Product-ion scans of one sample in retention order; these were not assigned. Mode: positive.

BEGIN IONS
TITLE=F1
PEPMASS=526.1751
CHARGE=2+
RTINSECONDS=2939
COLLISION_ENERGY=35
181.0370 4
310.0945 9
410.2097 8
443.9844 7
452.8677 76
461.8655 100
488.2861 4
488.9081 19
517.4925 8
595.3412 4
742.3571 9
END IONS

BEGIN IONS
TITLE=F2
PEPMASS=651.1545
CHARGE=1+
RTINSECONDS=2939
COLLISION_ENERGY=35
271.1371 100
433.1575 5
519.1893 62
565.2424 4
END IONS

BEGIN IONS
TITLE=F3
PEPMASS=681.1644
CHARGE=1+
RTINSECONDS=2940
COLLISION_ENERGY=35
286.0958 9
301.1308 100
433.2758 5
549.1545 56
648.2460 4
END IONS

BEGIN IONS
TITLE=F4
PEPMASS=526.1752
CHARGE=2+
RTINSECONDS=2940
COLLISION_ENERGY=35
181.0298 5
310.2051 14
410.3030 6
443.5963 10
451.9135 18
452.8156 72
460.8552 29
461.7580 100
462.3760 9
488.5420 28
517.3041 7
595.2908 6
742.2929 18
752.3741 6
END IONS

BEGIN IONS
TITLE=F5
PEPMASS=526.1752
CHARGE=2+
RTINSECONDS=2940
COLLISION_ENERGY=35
181.0339 5
310.0978 13
388.2863 4
397.5397 4
410.1954 9
424.2674 6
443.9007 10
452.8822 84
461.6832 100
462.3402 27
488.8322 29
517.2129 6
742.3199 10
743.2484 5
END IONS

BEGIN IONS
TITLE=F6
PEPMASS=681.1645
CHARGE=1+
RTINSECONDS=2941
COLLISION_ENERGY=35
286.1131 10
301.1178 100
433.2792 4
549.1554 53
648.3539 4
END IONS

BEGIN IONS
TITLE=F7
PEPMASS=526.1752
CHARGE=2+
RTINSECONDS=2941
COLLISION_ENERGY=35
181.0539 5
310.1168 14
410.0624 10
424.1907 5
443.8826 8
451.8127 13
452.7732 77
460.9240 23
461.7485 100
487.9733 4
488.7578 25
517.3807 7
595.2888 5
742.2604 13
END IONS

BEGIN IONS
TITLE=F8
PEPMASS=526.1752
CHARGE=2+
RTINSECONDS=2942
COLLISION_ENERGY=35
180.9730 5
310.2389 9
410.3389 10
424.2114 4
443.6521 5
452.9060 69
461.8414 100
488.8460 26
517.4401 9
595.4172 6
742.2920 10
743.2600 4
775.2910 3
END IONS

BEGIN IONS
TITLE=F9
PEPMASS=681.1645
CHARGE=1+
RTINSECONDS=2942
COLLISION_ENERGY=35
286.1373 10
301.1257 100
302.1518 8
433.1902 5
549.1573 62
550.1987 6
END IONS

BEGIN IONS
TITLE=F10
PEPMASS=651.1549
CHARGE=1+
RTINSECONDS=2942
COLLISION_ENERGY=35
271.1035 100
433.1621 5
475.2104 4
519.1295 62
565.1577 4
END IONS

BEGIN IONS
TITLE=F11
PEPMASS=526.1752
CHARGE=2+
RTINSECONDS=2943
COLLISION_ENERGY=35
180.9948 4
310.1393 12
397.1453 4
410.2053 9
424.2220 5
443.8351 6
451.8436 14
452.8030 72
460.8920 26
461.7879 100
488.7957 22
517.3278 5
595.3262 6
742.3175 12
END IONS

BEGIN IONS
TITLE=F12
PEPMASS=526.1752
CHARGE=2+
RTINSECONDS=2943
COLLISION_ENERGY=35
180.9868 4
310.1761 11
410.3276 8
424.2515 6
443.9222 6
452.6678 62
453.3400 19
461.8329 100
488.8961 29
517.4901 8
595.2258 5
742.3437 10
743.3052 3
END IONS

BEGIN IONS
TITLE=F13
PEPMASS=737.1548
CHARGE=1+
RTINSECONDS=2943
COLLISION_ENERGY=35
271.0882 100
433.2236 3
489.3050 5
519.1722 59
651.3325 11
719.1046 3
END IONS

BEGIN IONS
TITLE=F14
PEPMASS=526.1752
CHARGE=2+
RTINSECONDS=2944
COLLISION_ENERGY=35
181.0420 5
310.1240 10
397.2509 4
410.2332 6
443.6498 7
451.9622 15
452.8137 62
461.5822 100
462.2917 6
487.8883 4
488.8289 17
517.3232 6
595.2936 5
742.3122 13
END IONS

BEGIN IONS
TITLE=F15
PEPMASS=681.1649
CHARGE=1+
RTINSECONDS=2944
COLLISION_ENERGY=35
286.1115 9
301.1368 100
433.2718 4
549.1523 55
END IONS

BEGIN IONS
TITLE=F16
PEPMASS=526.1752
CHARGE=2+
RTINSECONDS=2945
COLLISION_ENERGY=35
180.9667 4
310.1235 13
397.2354 3
410.3240 7
424.3144 6
443.6666 5
444.3114 3
452.8849 80
461.8463 100
488.8754 25
517.4590 8
595.4986 3
742.3011 9
743.3535 4
END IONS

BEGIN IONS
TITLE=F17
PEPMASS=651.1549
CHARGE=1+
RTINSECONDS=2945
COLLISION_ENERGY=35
271.0884 100
403.2555 3
433.2448 4
475.1474 3
519.1791 62
565.1620 5
END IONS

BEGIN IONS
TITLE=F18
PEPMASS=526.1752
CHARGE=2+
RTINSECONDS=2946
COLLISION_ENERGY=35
180.9336 5
310.2185 16
410.2088 9
443.5828 9
451.9861 22
452.8111 75
460.8199 25
461.7845 100
488.0424 7
488.8460 25
517.2804 6
595.3616 5
742.3543 13
775.3657 5
END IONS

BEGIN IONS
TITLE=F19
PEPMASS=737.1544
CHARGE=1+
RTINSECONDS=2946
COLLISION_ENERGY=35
271.0879 100
433.2366 4
489.3005 5
519.2223 56
651.3034 13
719.2952 3
END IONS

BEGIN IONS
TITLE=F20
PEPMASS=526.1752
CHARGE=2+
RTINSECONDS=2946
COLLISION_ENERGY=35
180.9920 4
310.1478 10
397.2622 4
410.2737 8
424.4454 5
443.7324 6
452.8771 81
461.8255 100
488.8763 26
517.4376 12
595.3460 4
742.2929 11
743.3412 4
752.2522 3
END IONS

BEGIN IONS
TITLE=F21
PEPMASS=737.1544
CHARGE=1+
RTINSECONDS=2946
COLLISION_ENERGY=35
271.0823 100
272.1916 6
433.1259 4
475.1884 3
489.1919 6
519.1735 62
520.1976 6
651.1972 14
719.2117 3
END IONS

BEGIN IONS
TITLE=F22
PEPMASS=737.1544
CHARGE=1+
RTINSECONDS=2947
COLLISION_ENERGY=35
271.0995 100
433.2287 5
489.2469 6
519.1970 62
651.2974 12
END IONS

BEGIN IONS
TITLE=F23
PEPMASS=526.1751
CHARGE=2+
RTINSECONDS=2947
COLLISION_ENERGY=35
181.0214 5
310.1812 15
410.2018 8
424.2564 7
443.8829 8
451.9525 17
452.7890 82
460.8631 28
461.8038 100
487.7495 4
488.7704 26
517.1242 7
595.3633 5
742.2426 15
END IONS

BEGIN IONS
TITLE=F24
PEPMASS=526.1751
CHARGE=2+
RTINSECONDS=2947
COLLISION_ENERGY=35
180.9918 3
310.1638 10
397.2347 4
410.2175 6
424.3019 4
443.8714 10
452.8830 75
461.8547 100
488.8535 22
517.4818 8
595.2646 5
742.2576 8
743.2780 3
END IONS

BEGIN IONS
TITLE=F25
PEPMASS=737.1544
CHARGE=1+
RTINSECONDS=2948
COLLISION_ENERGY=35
271.1145 100
272.1121 9
433.1639 4
475.1951 3
489.2878 6
519.2133 62
520.1648 11
651.2307 13
719.2188 4
END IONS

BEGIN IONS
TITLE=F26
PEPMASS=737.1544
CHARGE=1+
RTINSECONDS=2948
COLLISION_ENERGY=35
271.0902 100
433.1697 5
475.1882 3
489.3188 6
519.2368 58
651.1956 13
719.2756 4
END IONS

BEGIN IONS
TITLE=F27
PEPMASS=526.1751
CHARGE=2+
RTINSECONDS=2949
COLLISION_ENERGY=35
310.1519 15
397.3216 5
410.1912 9
443.5754 7
451.8429 15
452.8359 71
460.8945 24
461.7686 100
488.0308 6
488.7684 23
517.5016 8
595.2690 6
742.3051 12
752.2140 5
END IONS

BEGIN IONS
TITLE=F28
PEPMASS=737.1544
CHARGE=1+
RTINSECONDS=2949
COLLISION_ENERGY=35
271.0945 100
272.1282 14
433.2358 4
475.2203 4
489.1927 7
519.1580 60
520.2352 16
651.1722 12
652.2689 4
719.1785 3
END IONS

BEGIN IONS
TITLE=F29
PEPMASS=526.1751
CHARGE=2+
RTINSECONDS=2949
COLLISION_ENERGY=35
181.0924 4
310.1085 12
397.1268 4
410.1643 6
443.6409 6
444.3822 4
452.8585 81
461.8567 100
488.6910 16
489.3548 7
517.4177 9
595.3519 5
742.2906 11
743.2684 3
END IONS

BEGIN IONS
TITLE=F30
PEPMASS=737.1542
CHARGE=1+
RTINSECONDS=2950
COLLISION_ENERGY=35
271.1208 100
433.1747 5
489.2490 5
519.1921 59
651.2698 13
719.2629 3
END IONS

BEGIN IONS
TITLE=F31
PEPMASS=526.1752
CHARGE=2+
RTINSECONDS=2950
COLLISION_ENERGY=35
181.0536 5
310.1567 16
397.1462 8
410.2448 6
424.3459 5
443.6210 13
451.8959 16
452.7773 83
460.8857 24
461.7901 100
487.8297 5
488.7442 30
517.4449 6
742.2425 17
END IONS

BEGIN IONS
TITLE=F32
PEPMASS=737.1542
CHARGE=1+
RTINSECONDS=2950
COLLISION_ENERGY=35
271.1161 100
272.0968 13
433.0888 3
489.2103 6
519.1703 59
520.2352 13
651.2214 12
652.2455 4
719.2028 3
END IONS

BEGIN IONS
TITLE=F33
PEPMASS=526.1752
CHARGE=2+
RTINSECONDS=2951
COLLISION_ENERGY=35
181.1384 5
310.1415 12
410.3571 6
424.4407 4
443.7224 5
452.8958 81
461.8517 100
488.8979 21
517.4362 9
595.3027 5
742.2816 12
743.2072 3
744.4100 3
END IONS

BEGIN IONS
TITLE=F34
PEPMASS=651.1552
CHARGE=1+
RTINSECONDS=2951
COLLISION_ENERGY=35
271.0679 100
433.1656 6
519.1692 67
565.2017 5
END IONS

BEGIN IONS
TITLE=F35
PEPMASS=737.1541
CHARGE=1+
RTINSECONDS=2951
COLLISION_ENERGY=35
271.0718 100
433.1305 4
489.2552 5
519.1338 55
651.1988 11
719.1674 4
END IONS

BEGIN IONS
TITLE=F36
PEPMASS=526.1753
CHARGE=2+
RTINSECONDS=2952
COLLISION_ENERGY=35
181.0755 6
310.1960 17
410.2137 7
424.3869 6
443.6583 9
451.8757 21
452.8307 98
460.9343 34
461.8080 100
487.9249 5
488.7548 24
517.3190 11
595.3123 6
742.2672 16
END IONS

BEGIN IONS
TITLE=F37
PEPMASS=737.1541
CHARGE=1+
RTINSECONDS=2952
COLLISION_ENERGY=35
271.0692 100
272.0717 16
433.2148 4
489.2320 6
519.1931 57
520.2629 14
651.2062 11
652.1541 4
END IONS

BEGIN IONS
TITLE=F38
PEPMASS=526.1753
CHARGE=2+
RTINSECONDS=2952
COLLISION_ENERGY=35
181.0770 4
310.1242 13
397.0942 4
410.1839 6
424.3802 4
443.9090 8
452.8596 75
461.8187 100
488.9114 23
517.2217 8
517.8411 3
595.4108 5
742.2614 12
743.3355 4
END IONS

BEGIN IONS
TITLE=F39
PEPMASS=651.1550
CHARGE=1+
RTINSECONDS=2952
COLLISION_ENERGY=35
271.0753 100
433.2072 6
519.2574 61
565.2634 5
END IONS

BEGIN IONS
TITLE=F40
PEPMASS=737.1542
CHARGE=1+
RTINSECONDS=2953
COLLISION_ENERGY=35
271.1288 100
433.1358 4
489.3198 5
519.2037 58
651.2612 13
719.2143 3
END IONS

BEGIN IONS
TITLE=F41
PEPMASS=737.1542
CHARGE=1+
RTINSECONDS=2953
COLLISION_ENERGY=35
271.1096 100
272.1236 20
433.1591 3
489.1932 6
519.1642 55
520.2009 21
651.1783 10
652.2930 6
END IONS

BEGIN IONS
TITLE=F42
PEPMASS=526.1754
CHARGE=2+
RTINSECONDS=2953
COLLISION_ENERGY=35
181.0327 5
310.1426 15
410.2830 7
424.3378 5
443.7110 6
451.8774 20
452.8178 95
460.8317 23
461.7797 100
488.7928 27
517.2578 7
595.4079 7
724.3010 5
742.2026 15
END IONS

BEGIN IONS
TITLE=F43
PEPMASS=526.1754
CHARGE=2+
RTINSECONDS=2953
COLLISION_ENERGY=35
180.9753 5
310.1997 13
397.1900 4
410.1579 9
424.4018 5
443.7695 7
452.8746 100
461.6943 95
462.3240 28
488.8630 28
517.4222 14
595.2512 5
742.3094 15
775.2725 4
END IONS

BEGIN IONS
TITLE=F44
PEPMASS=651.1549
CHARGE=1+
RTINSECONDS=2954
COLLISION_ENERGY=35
271.1555 100
433.1468 5
519.1882 62
565.2592 5
END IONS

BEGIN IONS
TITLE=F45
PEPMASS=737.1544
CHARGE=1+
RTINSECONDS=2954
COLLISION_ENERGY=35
271.0749 100
433.1855 4
489.2788 6
519.1927 54
651.2802 11
719.2329 4
END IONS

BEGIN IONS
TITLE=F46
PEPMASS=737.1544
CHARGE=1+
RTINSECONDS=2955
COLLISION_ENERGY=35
271.0942 100
272.1683 29
433.1025 4
489.1899 6
490.2523 3
519.2025 54
520.3054 25
651.2396 11
652.2289 6
END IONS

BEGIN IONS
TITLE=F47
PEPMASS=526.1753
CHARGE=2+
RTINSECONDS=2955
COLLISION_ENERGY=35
181.0068 5
310.1953 14
388.3337 4
410.2150 8
443.8921 12
451.8368 20
452.7914 85
460.8661 24
461.7470 100
487.9203 6
488.7657 24
517.3168 9
595.2016 6
742.2270 15
END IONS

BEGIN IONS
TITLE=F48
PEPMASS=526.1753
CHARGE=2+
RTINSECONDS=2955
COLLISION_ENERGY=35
181.0217 4
310.1768 12
397.3268 6
410.1908 5
424.3015 5
443.9242 9
452.8737 83
461.8594 100
488.8385 23
517.3948 14
595.2948 4
742.3100 11
743.3510 3
752.2896 4
END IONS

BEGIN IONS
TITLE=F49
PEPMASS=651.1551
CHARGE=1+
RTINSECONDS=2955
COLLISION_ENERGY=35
271.1081 100
403.1673 4
433.1094 5
475.2734 3
519.1912 64
565.1811 5
END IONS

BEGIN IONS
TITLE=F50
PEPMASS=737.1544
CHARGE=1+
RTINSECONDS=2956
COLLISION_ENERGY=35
271.1309 100
433.1898 3
489.2311 5
519.2578 58
651.1635 11
719.3004 3
END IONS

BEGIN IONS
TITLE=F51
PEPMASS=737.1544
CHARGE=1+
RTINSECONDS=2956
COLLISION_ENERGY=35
271.0833 100
272.1556 36
433.1371 3
489.1945 6
519.2080 52
520.1822 33
651.2009 10
652.2461 9
END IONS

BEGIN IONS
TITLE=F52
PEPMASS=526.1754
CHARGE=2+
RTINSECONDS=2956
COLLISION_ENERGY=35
181.0338 5
310.1179 17
410.1677 8
443.9163 9
451.8772 26
452.8087 90
460.8487 26
461.7349 100
462.3736 5
487.8350 6
488.7864 23
517.2173 11
595.2678 7
742.2877 18
END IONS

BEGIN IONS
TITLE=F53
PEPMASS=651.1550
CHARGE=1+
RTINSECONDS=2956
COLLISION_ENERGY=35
271.1178 100
433.2078 6
475.2679 3
519.1977 60
565.1329 5
END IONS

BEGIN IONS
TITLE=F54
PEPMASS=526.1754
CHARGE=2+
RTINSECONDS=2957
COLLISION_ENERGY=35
181.0256 3
310.1896 14
379.4635 3
410.3751 10
424.2861 3
443.9523 8
452.7187 72
453.3669 21
461.8483 100
488.8670 24
517.3809 15
595.2787 5
742.3705 11
743.4307 4
END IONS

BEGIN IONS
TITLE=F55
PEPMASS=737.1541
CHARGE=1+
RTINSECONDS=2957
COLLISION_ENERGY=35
271.1260 100
433.2029 4
489.2418 6
519.1829 59
651.2921 12
719.3259 4
END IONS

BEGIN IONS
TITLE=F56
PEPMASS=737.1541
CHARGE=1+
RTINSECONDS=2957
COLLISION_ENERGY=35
271.0960 100
272.1998 19
433.1830 3
489.2272 7
519.1974 56
520.3020 16
651.1950 12
652.2662 4
719.1801 3
END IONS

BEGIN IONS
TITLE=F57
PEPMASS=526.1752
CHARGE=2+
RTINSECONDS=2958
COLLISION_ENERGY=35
310.1259 17
410.1747 10
424.3192 8
443.6177 11
452.0793 33
452.7830 96
460.8852 23
461.7618 100
487.9247 6
488.8192 24
516.5483 6
517.2803 12
595.2856 7
742.2758 14
END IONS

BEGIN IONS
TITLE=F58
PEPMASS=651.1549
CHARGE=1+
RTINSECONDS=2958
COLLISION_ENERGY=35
271.0905 100
403.1918 3
433.1430 5
475.2451 4
519.1608 63
565.1237 5
END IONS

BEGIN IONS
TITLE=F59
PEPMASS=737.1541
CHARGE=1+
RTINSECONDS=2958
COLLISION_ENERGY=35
271.1382 100
272.1293 77
273.1357 3
476.2131 3
489.3546 5
490.2581 8
519.1976 30
520.2130 77
521.1801 5
651.4203 4
652.2142 18
694.2349 4
720.2399 6
END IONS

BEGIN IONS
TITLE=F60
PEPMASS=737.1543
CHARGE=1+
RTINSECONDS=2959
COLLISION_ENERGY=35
271.0884 100
489.2927 5
519.1279 56
651.1490 10
719.3065 3
END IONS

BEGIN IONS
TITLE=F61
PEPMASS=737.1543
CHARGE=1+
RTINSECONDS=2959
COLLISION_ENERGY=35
271.1240 100
272.1074 12
433.1207 4
489.2067 7
519.1819 60
520.2474 13
651.1664 11
END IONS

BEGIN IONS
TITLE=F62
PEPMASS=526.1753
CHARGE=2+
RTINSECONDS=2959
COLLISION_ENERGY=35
181.1092 4
310.1456 15
410.0771 10
443.6107 11
451.8875 20
452.7913 100
460.8982 19
461.7949 86
488.5501 23
516.3974 7
517.3499 14
595.2325 5
724.2861 4
742.3270 14
END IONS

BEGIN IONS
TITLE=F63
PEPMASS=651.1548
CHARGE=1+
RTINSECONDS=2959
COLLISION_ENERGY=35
271.0838 100
433.2287 4
519.1713 63
565.1514 5
END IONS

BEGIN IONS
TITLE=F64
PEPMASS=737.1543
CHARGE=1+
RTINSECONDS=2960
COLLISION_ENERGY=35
271.1302 100
272.1292 76
273.2026 3
476.1934 3
489.1915 4
490.2241 10
519.2064 28
520.1890 80
521.2160 5
652.2291 17
694.3607 3
720.2147 5
END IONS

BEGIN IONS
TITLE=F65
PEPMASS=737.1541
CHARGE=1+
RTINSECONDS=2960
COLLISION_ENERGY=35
271.1051 100
433.1594 3
489.2928 6
519.2264 53
651.1848 11
719.2897 4
END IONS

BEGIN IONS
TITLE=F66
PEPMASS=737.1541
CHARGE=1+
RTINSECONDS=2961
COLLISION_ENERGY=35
271.1078 100
272.1160 15
489.1933 7
519.1769 57
520.1868 13
651.2203 10
652.2367 3
END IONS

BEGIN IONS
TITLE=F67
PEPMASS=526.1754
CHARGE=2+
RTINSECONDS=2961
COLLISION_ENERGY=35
181.0073 5
310.1716 15
410.1939 8
424.2633 4
443.6622 10
451.8854 21
452.8174 100
460.8929 21
461.7932 100
488.8129 27
516.0820 5
517.1641 15
595.3019 7
742.4501 14
END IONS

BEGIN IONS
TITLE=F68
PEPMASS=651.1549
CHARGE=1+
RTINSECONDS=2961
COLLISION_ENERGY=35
271.0934 100
433.2079 5
475.2824 4
519.2393 64
565.1989 5
END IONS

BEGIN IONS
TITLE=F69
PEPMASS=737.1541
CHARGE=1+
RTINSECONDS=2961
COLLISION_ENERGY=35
271.1315 100
272.1309 72
273.1148 16
434.2034 3
489.2154 4
490.2460 9
491.3113 4
519.1881 27
520.1949 62
521.1936 26
652.2270 14
653.2447 7
720.1664 4
END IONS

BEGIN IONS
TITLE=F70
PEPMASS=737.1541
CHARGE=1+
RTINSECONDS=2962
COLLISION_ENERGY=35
271.0691 100
489.1683 6
519.1466 54
651.2729 8
END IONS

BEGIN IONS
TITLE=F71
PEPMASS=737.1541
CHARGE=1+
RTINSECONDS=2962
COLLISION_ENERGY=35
271.1290 100
272.2027 8
489.2025 8
519.2062 54
520.2841 9
651.2240 9
END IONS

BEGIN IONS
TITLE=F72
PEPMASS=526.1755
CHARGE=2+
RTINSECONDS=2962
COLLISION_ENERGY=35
181.0135 6
310.1266 17
410.1883 9
443.7925 15
451.9072 23
452.8171 99
460.8998 20
461.7933 100
487.9282 4
488.8046 20
516.3030 4
517.2952 16
595.2988 7
742.3167 17
END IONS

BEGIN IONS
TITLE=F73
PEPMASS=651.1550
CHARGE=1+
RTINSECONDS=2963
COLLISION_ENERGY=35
271.0948 100
433.1841 5
519.1835 60
565.2741 6
END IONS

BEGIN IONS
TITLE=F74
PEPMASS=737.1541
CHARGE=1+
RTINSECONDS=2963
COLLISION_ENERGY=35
271.1562 100
272.0847 70
273.1960 5
489.1715 4
490.1982 9
519.2217 27
520.1884 77
521.1677 7
652.1299 17
694.2114 3
720.1732 5
END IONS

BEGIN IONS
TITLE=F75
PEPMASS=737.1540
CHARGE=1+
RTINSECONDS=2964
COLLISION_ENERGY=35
271.0745 100
489.2679 7
519.1679 56
651.2645 7
END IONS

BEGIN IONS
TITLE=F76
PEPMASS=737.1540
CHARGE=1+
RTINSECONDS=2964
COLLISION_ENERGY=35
271.0801 100
272.1198 10
489.2238 8
519.1544 52
520.2723 9
651.1834 8
END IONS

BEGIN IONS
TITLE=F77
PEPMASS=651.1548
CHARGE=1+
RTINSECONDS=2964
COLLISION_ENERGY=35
271.0880 100
433.2170 6
475.2435 3
519.1746 63
565.2248 5
END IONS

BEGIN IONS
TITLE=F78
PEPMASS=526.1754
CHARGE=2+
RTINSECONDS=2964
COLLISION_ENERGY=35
310.1245 16
379.0726 8
388.1622 6
397.1913 6
410.2910 10
443.6172 11
451.9045 18
452.7903 100
460.9202 26
461.8124 96
488.8398 22
517.2696 23
595.3343 6
742.2576 13
END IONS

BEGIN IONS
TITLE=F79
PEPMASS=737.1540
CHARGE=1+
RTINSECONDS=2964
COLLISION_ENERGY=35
271.1012 100
272.0690 85
273.1364 11
476.2507 4
489.1553 5
490.2550 11
519.2098 30
520.1913 72
521.1776 19
651.3970 3
652.2275 12
653.2278 4
694.0778 3
720.1636 4
END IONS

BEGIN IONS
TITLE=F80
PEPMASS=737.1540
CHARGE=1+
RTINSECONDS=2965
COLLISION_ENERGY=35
271.1641 100
489.1846 6
519.1713 46
651.2155 6
END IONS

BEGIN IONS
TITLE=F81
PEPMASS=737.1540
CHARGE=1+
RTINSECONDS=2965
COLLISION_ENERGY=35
271.0775 100
272.1859 5
489.2100 8
519.2169 55
520.2516 5
651.2120 7
END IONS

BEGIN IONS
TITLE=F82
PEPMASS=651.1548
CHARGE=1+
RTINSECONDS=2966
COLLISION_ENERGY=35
271.1024 100
403.1710 3
433.1519 5
475.2445 3
519.2069 61
565.1125 4
END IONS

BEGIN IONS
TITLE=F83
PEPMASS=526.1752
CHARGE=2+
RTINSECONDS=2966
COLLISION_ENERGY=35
310.1322 13
388.3535 6
410.2477 9
443.9149 8
451.9905 19
452.8519 100
460.9274 29
461.8008 88
488.8640 26
516.2094 6
517.3046 18
595.2912 6
724.2726 6
742.3200 15
END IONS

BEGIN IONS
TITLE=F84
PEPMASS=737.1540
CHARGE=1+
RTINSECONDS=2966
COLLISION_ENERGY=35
271.1287 100
272.0974 75
273.1949 4
489.1926 5
490.2202 9
519.3182 31
520.1931 63
521.1266 7
652.1832 12
720.1848 3
END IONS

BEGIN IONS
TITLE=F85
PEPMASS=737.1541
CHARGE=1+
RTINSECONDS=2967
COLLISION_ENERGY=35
271.0912 100
272.1281 4
489.2096 8
519.1432 53
520.2032 4
651.2093 7
END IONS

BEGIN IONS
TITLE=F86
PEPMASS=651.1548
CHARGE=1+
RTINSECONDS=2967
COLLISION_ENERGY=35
271.0679 100
433.1365 6
475.1827 3
519.1930 66
565.1431 5
END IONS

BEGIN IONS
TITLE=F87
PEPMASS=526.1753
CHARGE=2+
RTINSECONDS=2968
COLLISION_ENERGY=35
310.1782 15
388.0554 7
397.0266 5
410.2490 11
443.8947 10
451.9637 21
452.8153 100
460.9138 22
461.8016 98
488.7415 24
516.5153 7
517.3391 16
742.3505 17
775.3702 5
END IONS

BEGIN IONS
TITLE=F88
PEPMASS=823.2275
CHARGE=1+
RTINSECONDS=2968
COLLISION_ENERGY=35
271.0949 62
433.1302 9
519.1657 100
575.4002 7
END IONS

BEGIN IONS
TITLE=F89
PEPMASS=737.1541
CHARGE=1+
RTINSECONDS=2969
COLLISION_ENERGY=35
271.0974 100
489.3065 7
519.2358 46
605.1443 6
651.2287 7
END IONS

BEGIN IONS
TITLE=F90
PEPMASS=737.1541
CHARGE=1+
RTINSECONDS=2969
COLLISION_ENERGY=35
271.1129 100
272.1033 6
489.1978 8
519.1750 53
520.1944 5
605.2446 8
651.2137 8
END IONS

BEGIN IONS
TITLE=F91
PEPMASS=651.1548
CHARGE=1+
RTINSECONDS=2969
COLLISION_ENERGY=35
271.1002 100
433.1043 4
475.1797 3
519.1868 64
565.1795 5
END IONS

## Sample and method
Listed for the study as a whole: Petroselinum crispum, blank sample
Mass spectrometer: LTQ-FT (Thermo Fisher Scientific)
This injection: tissue: root; cultivar: Paramount; organism: Petroselinum crispum
Project: LC-MS analysis of parsley
Accession: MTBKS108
